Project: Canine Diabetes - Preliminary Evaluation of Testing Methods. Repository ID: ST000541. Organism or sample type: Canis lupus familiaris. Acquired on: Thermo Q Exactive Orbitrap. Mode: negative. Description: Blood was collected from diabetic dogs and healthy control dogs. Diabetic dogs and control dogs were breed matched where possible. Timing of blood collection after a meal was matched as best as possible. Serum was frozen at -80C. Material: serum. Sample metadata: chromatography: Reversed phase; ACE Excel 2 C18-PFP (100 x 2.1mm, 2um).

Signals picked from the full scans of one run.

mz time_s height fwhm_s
276.9876 139 2.2e5 4
143.0322 139 1.4e5 4
101.0242 139 2.8e5 6
255.8221 139 7.7e4 5
239.0147 139 7.5e4 5
100.9879 140 1.6e5 5
145.0618 142 2.1e5 4
102.0557 142 1.1e5 3
196.9205 142 7.9e4 8
198.9363 143 1.4e5 14
89.0095 145 2.3e5 8
280.9840 145 8.6e4 3
219.0134 146 2.1e5 4
263.0031 146 1.7e5 3
88.9651 147 2.4e5 17
152.0231 147 1.2e5 4
150.0182 147 8.5e4 4
187.0027 147 9.7e4 4
249.0072 147 8.3e4 5
210.9722 148 1.2e5 5
274.0017 148 7.3e4 7
132.9950 148 2.5e5 5
198.0746 148 9.9e4 6
208.9169 148 7.7e4 225
174.0771 148 2.8e5 5
260.0449 148 2.6e5 6
148.9545 148 2.6e5 8
190.0437 148 1.1e5 4
130.0873 148 4.4e5 6
132.8679 148 7.6e4 12
276.0172 149 2.3e5 7
88.8990 149 8.9e4 2
144.0302 149 3.9e5 4
100.9879 149 1.7e5 24
129.0558 149 1.3e5 9
97.0039 149 8.9e4 7
170.8708 149 7.8e4 6
265.9885 149 7.6e4 5
221.9406 149 1.8e5 11
173.0202 149 1.5e5 3
88.9008 149 7.4e4 4
134.8653 149 7.4e4 11
164.8360 150 1.7e5 8
129.0194 150 9.4e4 10
183.0331 150 7.8e4 7
162.8390 150 4.9e5 9
284.0253 150 8.1e4 7
160.8420 151 5.4e5 8
73.0289 151 7.2e4 2
173.0090 151 1.5e5 10
117.0192 152 5.1e5 4
164.0578 152 1.3e5 4
233.0123 152 3.1e5 9
89.0744 153 8.3e4 2
88.8994 153 9.7e4 4
89.0753 156 8.1e4 2
128.0717 157 4.1e5 5
148.9242 157 9.4e4 6
155.0826 157 4.6e5 5
150.9223 158 9.9e4 6
92.0066 161 2.0e5 2
225.0168 162 7.2e4 4
88.8988 162 8.8e4 2
89.0753 162 1.3e5 1
147.0663 163 1.2e5 4
92.0066 163 2.0e5 4
92.0066 166 1.9e5 2
333.0573 166 1.0e5 4
243.0619 166 1.8e5 4
279.0386 167 7.2e4 4
88.9652 167 2.4e5 15
289.0676 167 1.2e5 4
257.0414 169 1.3e5 5
235.0335 170 8.1e4 5
92.0066 171 1.9e5 4
392.0944 171 9.8e4 5
375.0680 172 8.1e4 4
256.0937 172 4.7e5 5
298.9166 172 2.5e5 44
137.0356 172 1.7e5 4
100.9879 172 1.6e5 23
292.0704 172 1.1e5 4
160.0437 173 1.2e5 4
88.9657 175 2.3e5 5
251.0407 177 1.1e5 4
146.9385 179 1.9e5 48
88.9664 179 2.0e5 2
235.0220 181 7.9e4 4
121.0295 181 1.2e5 9
168.0382 181 1.1e5 4
89.0754 183 9.8e4 1
115.0400 184 3.0e5 15
190.9283 184 2.7e5 50
89.0097 185 2.4e5 22
89.0751 185 1.1e5 2
232.9026 185 2.8e5 299
88.8988 186 7.9e4 6
92.0066 187 1.9e5 23
172.0614 187 8.1e4 4
88.9652 189 2.3e5 9
197.0314 190 1.4e5 4
89.0111 191 1.6e5 2
88.9657 193 2.0e5 2
188.9129 194 2.2e5 291
88.8988 195 8.6e4 4
322.8977 195 1.8e5 273
89.0753 195 1.2e5 4
89.0114 197 1.4e5 2
88.9008 198 7.3e4 2
147.0662 201 2.1e5 4
249.0573 201 9.3e4 5
186.0865 201 2.0e5 5
354.0141 201 1.2e5 5
224.0563 201 9.5e4 4
242.0668 201 3.2e5 5
118.9873 201 8.1e4 181
266.9447 201 8.0e4 7
198.0771 201 7.2e4 4
383.1222 202 5.8e5 4
132.9950 202 2.9e5 6
310.0243 202 2.4e5 6
210.9721 202 1.7e5 6
128.9805 202 1.0e5 298
292.0437 202 9.2e4 5
196.0615 202 7.7e4 4
238.0250 202 1.6e5 5
325.9968 202 7.8e4 6
100.9878 202 2.2e5 18
316.0415 202 1.1e5 6
288.9495 202 8.0e4 6
92.0066 203 2.2e5 3
97.0038 203 7.4e4 7
102.0195 204 9.2e4 6
89.0752 204 1.6e5 2
307.0588 204 9.3e4 4
88.8991 204 1.2e5 3
88.9654 205 2.5e5 25
121.0295 205 1.6e5 27
92.0066 205 1.9e5 3
317.0876 205 7.3e4 4
89.0765 206 8.1e4 1
92.0066 207 1.9e5 2
92.0066 209 1.9e5 4
100.9879 211 1.4e5 5
89.0095 212 2.3e5 5
179.0383 213 1.4e5 7
92.0066 213 1.9e5 3
198.9363 216 1.7e5 222
129.0194 216 1.1e5 11
263.0228 216 1.1e5 15
115.0400 218 1.4e5 5
202.9413 219 2.2e5 263
92.0066 220 2.1e5 8
145.0506 220 1.8e5 6
89.0749 220 1.0e5 3
88.8993 221 1.1e5 4
93.0076 221 9.8e4 224
178.9577 221 9.1e4 257
89.0102 221 2.5e5 9
284.9174 221 7.2e4 161
88.9656 222 2.5e5 8
218.9457 223 5.3e5 273
92.0066 223 1.8e5 2
162.0593 224 4.3e5 5
88.8988 225 7.6e4 2
92.0066 226 2.1e5 3
89.0752 226 9.2e4 2
88.9653 227 2.4e5 5
142.0509 227 2.9e5 5
92.0066 227 2.0e5 5
219.0774 229 8.2e4 5
88.8990 236 8.0e4 3
89.0753 236 1.0e5 2
92.0066 237 2.1e5 12
88.9646 238 2.3e5 5
204.9802 238 2.7e5 25
100.9879 242 1.7e5 63
89.0097 243 2.6e5 28
92.0066 243 1.9e5 1
185.0430 243 7.9e4 5
187.9784 244 2.2e5 16
88.9650 244 2.3e5 5
89.0748 245 9.6e4 1
92.0066 245 2.0e5 5
153.0227 245 1.8e5 14
88.8990 245 8.2e4 2
88.9006 245 9.2e4 1
189.9895 246 7.5e4 14
260.0231 248 1.8e5 9
89.0750 250 1.3e5 2
88.8989 250 1.2e5 2
334.9209 251 1.1e5 227
88.9658 252 2.5e5 4
188.0927 252 1.4e5 5
92.0066 253 2.0e5 14
418.9028 257 2.1e5 236
115.0400 257 2.3e5 15
142.0509 258 1.2e5 11
84.9903 258 1.9e5 331
88.8988 260 7.3e4 2
